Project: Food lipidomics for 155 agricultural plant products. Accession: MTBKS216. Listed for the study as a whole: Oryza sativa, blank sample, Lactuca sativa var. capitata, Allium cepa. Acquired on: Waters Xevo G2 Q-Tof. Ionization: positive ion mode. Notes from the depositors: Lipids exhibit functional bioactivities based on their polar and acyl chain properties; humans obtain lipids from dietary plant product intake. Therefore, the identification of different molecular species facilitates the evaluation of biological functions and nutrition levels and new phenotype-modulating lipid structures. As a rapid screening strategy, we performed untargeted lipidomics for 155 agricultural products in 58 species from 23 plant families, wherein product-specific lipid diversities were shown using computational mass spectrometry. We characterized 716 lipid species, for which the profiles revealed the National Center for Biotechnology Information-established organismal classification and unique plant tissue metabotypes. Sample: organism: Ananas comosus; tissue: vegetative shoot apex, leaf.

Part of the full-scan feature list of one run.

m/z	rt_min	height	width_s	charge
114.0936	12.14	4.7e2	3	-
871.5730	12.15	1.1e3	10	-
392.2865	12.15	5.6e2	4	-
129.1040	12.15	5.0e2	8	-
167.0359	12.15	4.8e2	11	-
125.1060	12.15	4.1e2	3	-
1203.8413	12.16	5.3e2	3	-
171.1286	12.16	4.0e2	3	-
1204.8095	12.18	5.6e2	2	-
338.3405	12.18	3.6e2	6	-
237.1825	12.19	4.7e2	1	-
190.9599	12.19	5.6e2	6	-
301.2232	12.19	4.9e2	2	-
149.0242	12.21	1.1e3	14	-
128.1082	12.21	4.4e2	7	-
190.9562	12.21	8.5e2	3	-
139.1252	12.21	4.2e2	2	-
301.2162	12.21	3.7e2	2	-
129.1030	12.22	9.1e2	1	-
188.9582	12.22	8.1e2	3	-
167.0311	12.22	4.9e2	2	-
151.1214	12.22	6.0e2	4	-
716.5238	12.23	3.7e2	3	-
183.1473	12.23	4.2e2	4	-
149.9313	12.24	9.6e2	6	-
1339.2792	12.24	6.6e2	2	1
207.1623	12.24	5.2e2	3	-
1061.7991	12.24	4.4e2	2	-
199.1732	12.25	4.1e2	5	-
169.1309	12.25	8.0e2	2	-
873.5773	12.26	4.0e2	1	-
427.3793	12.27	5.0e2	2	-
207.1600	12.27	4.3e2	10	-
1059.8092	12.27	3.8e2	2	-
997.9425	12.28	9.3e2	1	-
114.0939	12.28	8.2e2	1	-
690.5014	12.28	4.5e2	5	-
301.2218	12.28	3.8e2	3	-
188.9547	12.28	9.2e2	1	-
155.1168	12.28	3.9e2	3	-
111.0957	12.29	6.2e2	1	-
996.9499	12.29	5.2e2	2	-
183.1516	12.29	5.4e2	4	-
972.9253	12.30	7.2e2	5	-
1340.2412	12.30	6.5e2	2	-
945.9326	12.30	3.7e2	2	-
970.9131	12.30	1.9e3	6	-
970.9504	12.30	1.2e3	3	-
871.5626	12.31	1.1e3	1	-
125.1086	12.31	3.9e2	5	-
1012.9768	12.31	3.8e2	2	-
170.1287	12.32	1.6e3	3	-
279.1623	12.32	5.0e2	2	-
972.9774	12.33	5.5e2	2	-
1341.2945	12.33	6.1e2	2	-
419.3134	12.33	4.6e2	1	-
142.1252	12.33	3.5e2	4	-
971.9306	12.34	1.7e3	3	-
129.1045	12.34	5.6e2	4	-
170.1306	12.34	1.5e3	8	-
167.0315	12.34	3.9e2	2	-
1340.2607	12.35	7.1e2	2	-
392.2866	12.35	6.8e2	6	-
1012.9520	12.35	4.2e2	2	-
169.1346	12.35	9.1e2	8	-
149.9285	12.35	8.5e2	2	-
871.5762	12.36	1.1e3	3	1
149.0265	12.36	8.1e2	4	-
944.9164	12.36	1.1e3	5	-
183.1426	12.36	5.5e2	2	-
391.2830	12.37	2.0e3	8	-
1012.9686	12.37	4.9e2	2	-
190.9583	12.37	1.1e3	4	-
427.3826	12.37	7.9e2	2	-
996.9489	12.37	5.8e2	2	-
338.3432	12.37	4.3e2	6	-
691.5258	12.37	3.8e2	2	-
167.0361	12.38	5.8e2	3	-
114.0926	12.38	3.8e2	3	-
183.1552	12.38	4.4e2	2	-
151.1213	12.38	5.8e2	1	-
171.1503	12.38	5.3e2	3	-
199.1669	12.39	7.0e2	2	-
128.1127	12.39	5.2e2	2	-
188.9584	12.39	8.2e2	15	-
301.2172	12.39	7.1e2	2	-
1204.3270	12.39	5.0e2	2	-
871.5672	12.40	1.1e3	6	-
945.9190	12.40	7.0e2	5	-
972.9222	12.40	5.0e2	4	-
158.1523	12.40	7.5e2	2	-
183.1490	12.40	6.2e2	1	-
139.1238	12.40	4.9e2	2	-
944.9065	12.41	7.5e2	3	-
190.9611	12.41	7.9e2	2	-
125.1083	12.42	4.4e2	7	-
716.5207	12.42	5.1e2	2	-
1340.2638	12.43	3.9e2	2	-
285.2259	12.43	3.6e2	1	-
872.5817	12.43	6.5e2	7	-
945.8907	12.44	5.8e2	2	-
139.1225	12.45	6.2e2	2	-
944.8854	12.45	5.0e2	2	-
1339.2667	12.45	1.2e3	1	-
167.0325	12.45	3.5e2	2	-
391.2886	12.46	1.5e3	2	-
129.1049	12.46	1.1e3	4	-
190.9551	12.46	7.3e2	3	-
279.1595	12.47	5.3e2	2	-
149.0240	12.47	9.2e2	7	-
114.0887	12.47	3.9e2	2	-
111.0922	12.48	1.3e3	2	-
301.2160	12.48	6.2e2	4	-
872.5692	12.48	6.9e2	4	-
199.1737	12.49	3.6e2	3	-
125.1080	12.49	4.2e2	3	-
871.5467	12.50	6.8e2	2	-
219.1750	12.51	4.9e2	2	-
167.0347	12.51	4.8e2	5	-
149.0308	12.51	5.4e2	2	-
690.4953	12.51	3.9e2	3	-
760.5879	12.51	3.5e2	1	-
207.1530	12.51	5.9e2	2	-
279.1583	12.52	4.1e2	3	-
871.5795	12.54	9.2e2	4	-
391.2789	12.55	1.6e3	3	-
1192.1008	12.56	4.1e2	4	-
206.1582	12.56	3.6e2	2	-
111.0893	12.56	6.5e2	2	-
1191.0821	12.57	5.6e2	6	-
391.2859	12.57	1.5e3	6	-
872.5790	12.57	7.3e2	2	-
190.9592	12.58	8.1e2	7	-
111.0925	12.59	1.4e3	2	-
427.3808	12.59	4.4e2	4	-
171.1508	12.60	5.0e2	1	-
251.1779	12.60	4.5e2	2	-
872.5910	12.60	3.6e2	2	-
170.1288	12.61	1.4e3	17	-
128.1066	12.61	7.9e2	2	-
690.5136	12.61	6.7e2	3	-
139.1240	12.61	4.5e2	3	-
392.2925	12.61	3.6e2	5	-
125.1060	12.62	5.7e2	2	-
301.2202	12.62	5.5e2	2	-
716.5110	12.62	3.7e2	2	-
155.1164	12.62	4.2e2	2	-
102.0920	12.62	3.7e2	2	-
188.9560	12.63	8.2e2	3	-
149.0242	12.64	1.1e3	2	-
183.1492	12.64	4.6e2	4	-
139.1214	12.64	3.9e2	3	-
151.1281	12.64	3.8e2	1	-
147.9319	12.64	1.3e3	23	-
149.9313	12.65	1.2e3	9	-
188.9596	12.65	6.7e2	4	-
169.1362	12.65	5.4e2	2	-
190.9575	12.66	1.0e3	6	-
171.1503	12.66	4.2e2	2	-
125.1083	12.66	5.1e2	2	-
301.2138	12.67	3.8e2	1	-
147.9258	12.67	7.1e2	3	-
171.1454	12.67	6.6e2	1	-
695.4655	12.67	3.6e2	3	-
391.2784	12.68	1.0e3	6	-
871.5886	12.68	4.5e2	3	1
125.1046	12.69	5.6e2	2	-
714.5166	12.69	4.5e2	2	-
114.0914	12.70	5.8e2	1	-
118.0857	12.70	4.2e2	3	-
301.2154	12.70	5.9e2	2	-
690.4800	12.71	4.0e2	2	-
149.9243	12.71	6.3e2	3	-
198.1546	12.71	3.5e2	2	-
195.1202	12.72	5.3e2	1	-
279.1593	12.72	4.0e2	1	-
170.1267	12.72	1.1e3	3	-
112.0923	12.72	4.6e2	2	-
207.1578	12.72	4.4e2	3	-
190.9618	12.72	8.6e2	2	-
695.4662	12.73	4.1e2	2	-
129.1014	12.73	4.8e2	6	-
692.5196	12.74	6.2e2	2	-
690.5095	12.75	9.4e2	2	-
147.9339	12.75	1.2e3	1	-
190.9566	12.76	8.4e2	4	-
147.9308	12.77	1.6e3	4	-
149.9307	12.77	1.2e3	11	-
188.9607	12.77	9.2e2	2	-
692.5307	12.77	5.0e2	3	-
139.1247	12.77	4.5e2	4	-
714.4983	12.77	4.4e2	11	-
125.1060	12.78	5.0e2	3	-
391.2847	12.78	5.4e2	2	-
169.1366	12.78	8.9e2	2	-
171.1493	12.78	8.5e2	6	-
129.1050	12.79	6.7e2	3	-
714.5061	12.80	7.2e2	2	-
716.5271	12.81	5.8e2	9	-
188.9575	12.81	1.1e3	10	-
128.1043	12.81	5.4e2	2	-
391.2774	12.81	6.8e2	6	-
114.0924	12.81	4.3e2	5	-
111.0936	12.82	7.2e2	3	-
234.0518	12.83	3.7e2	2	-
690.5069	12.84	7.0e2	5	-
716.5197	12.85	4.7e2	2	-
169.1341	12.86	4.6e2	8	-
129.1001	12.88	3.8e2	2	-
188.9604	12.88	7.6e2	3	-
125.1086	12.88	4.6e2	3	-
188.9551	12.93	7.8e2	6	-
149.0228	12.93	4.0e2	8	-
144.9799	12.96	3.8e2	1	-
199.1683	12.97	3.9e2	1	-
170.1242	12.97	5.6e2	2	-
125.1009	12.97	4.5e2	1	-
149.9297	13.00	1.0e3	8	-
171.1487	13.01	7.1e2	3	-
186.0436	13.03	4.0e2	1	-
188.9558	13.04	9.3e2	3	-
207.1530	13.04	4.0e2	2	-
186.0392	13.05	6.1e2	1	-
200.0557	13.05	3.8e2	2	-
200.0590	13.05	5.1e2	4	-
171.1504	13.06	4.3e2	1	-
188.9520	13.07	7.8e2	3	-
129.1029	13.07	4.5e2	1	-
714.5099	13.07	4.6e2	3	-
113.0727	13.08	4.0e2	3	-
188.9598	13.10	7.7e2	6	-
170.1272	13.11	6.7e2	6	1
171.1486	13.12	5.3e2	11	-
190.9582	13.12	7.9e2	6	-
200.0606	13.13	5.7e2	1	-
219.0907	13.14	3.8e2	2	-
114.0911	13.15	4.3e2	1	-
149.9305	13.18	1.0e3	21	-
147.9317	13.18	9.4e2	6	-
170.1293	13.19	5.9e2	4	-
144.9827	13.19	8.6e2	2	-
170.1261	13.19	7.3e2	2	-
169.1359	13.21	3.6e2	2	-
146.9795	13.21	5.8e2	5	-
190.9585	13.24	1.0e3	3	-
114.0940	13.25	4.2e2	2	-
188.9599	13.28	5.0e2	2	-
146.9825	13.28	5.0e2	2	-
118.0873	13.30	5.5e2	1	-
207.1596	13.31	4.4e2	1	-
171.1525	13.32	5.3e2	1	-
215.0243	13.32	5.2e2	2	-
171.1446	13.32	4.4e2	2	-
147.9320	13.32	1.2e3	4	-
188.9575	13.33	8.3e2	6	-
171.1480	13.33	6.5e2	1	-
114.0913	13.34	3.7e2	1	-
144.9817	13.35	1.6e3	10	-
149.9243	13.37	7.2e2	1	-
171.1484	13.37	6.9e2	6	-
170.1304	13.37	5.3e2	1	-
197.0012	13.37	3.7e2	1	-
147.9317	13.37	1.0e3	24	-
111.0923	13.40	3.7e2	2	-
188.9549	13.42	7.3e2	2	-
144.9820	13.45	1.7e3	15	1
170.1289	13.47	6.7e2	3	-
171.1514	13.48	6.1e2	3	-
146.9809	13.49	9.4e2	23	-
188.9586	13.49	9.1e2	5	-
103.9563	13.53	3.7e2	2	-
149.9247	13.53	5.0e2	1	-
170.1222	13.54	4.0e2	2	-
190.9584	13.57	1.1e3	17	-
171.1495	13.57	6.5e2	1	-
171.1458	13.59	8.5e2	2	-
170.1302	13.63	5.7e2	2	-
190.9582	13.64	5.6e2	1	-
149.9318	13.64	1.0e3	5	-
188.9564	13.67	8.4e2	2	-
146.9850	13.67	5.4e2	2	-
170.1298	13.68	5.3e2	3	-
171.1507	13.68	7.8e2	6	-
149.9326	13.72	1.1e3	3	-
188.9593	13.72	8.2e2	7	-
155.9765	13.72	5.1e2	1	-
103.9532	13.73	4.0e2	1	-
171.1475	13.73	1.1e3	3	-
200.0591	13.73	4.3e2	1	-
149.9297	13.77	8.5e2	1	-
170.1307	13.78	6.3e2	2	-
219.1777	13.78	5.4e2	2	-
190.9578	13.78	8.9e2	4	-
129.1028	13.79	4.1e2	2	-
118.0853	13.79	3.8e2	4	-
147.9305	13.81	1.1e3	3	-
147.9349	13.83	1.0e3	3	-
111.0916	13.85	3.8e2	1	-
147.9270	13.87	4.7e2	4	-
146.9827	13.87	5.9e2	6	-
207.1613	13.88	4.3e2	4	-
147.9322	13.90	1.0e3	3	-
144.9834	13.96	1.4e3	14	-
170.1288	13.96	6.6e2	2	-
147.9347	13.97	7.6e2	3	-
171.1477	14.01	7.6e2	2	-
171.1534	14.02	5.6e2	2	-
149.9322	14.03	1.1e3	17	-
105.9541	14.05	3.5e2	2	-
169.1330	14.06	5.2e2	2	-
188.9642	14.06	4.5e2	3	-
170.1320	14.07	7.7e2	2	-
171.1524	14.09	7.5e2	3	-
188.9556	14.09	6.3e2	3	-
146.9800	14.14	9.8e2	3	-
190.9597	14.14	7.5e2	15	-
197.0039	14.18	6.7e2	3	-
105.9566	14.18	3.6e2	2	-
144.9786	14.19	9.0e2	2	-
188.9603	14.20	9.8e2	2	-
170.1288	14.26	5.9e2	3	-
171.1499	14.26	7.9e2	4	1
197.0031	14.27	3.6e2	2	-
146.9812	14.27	4.5e2	2	-
149.9277	14.28	9.9e2	4	-
171.1528	14.30	7.3e2	3	-
196.9989	14.31	4.3e2	4	-
146.9851	14.31	4.1e2	3	-
190.9539	14.32	4.9e2	2	-
188.9588	14.32	6.5e2	4	-
170.1301	14.35	6.1e2	5	-
146.9845	14.36	4.0e2	1	-
207.1618	14.37	4.9e2	2	-
118.0853	14.38	4.3e2	2	-
144.9826	14.41	8.0e2	3	-
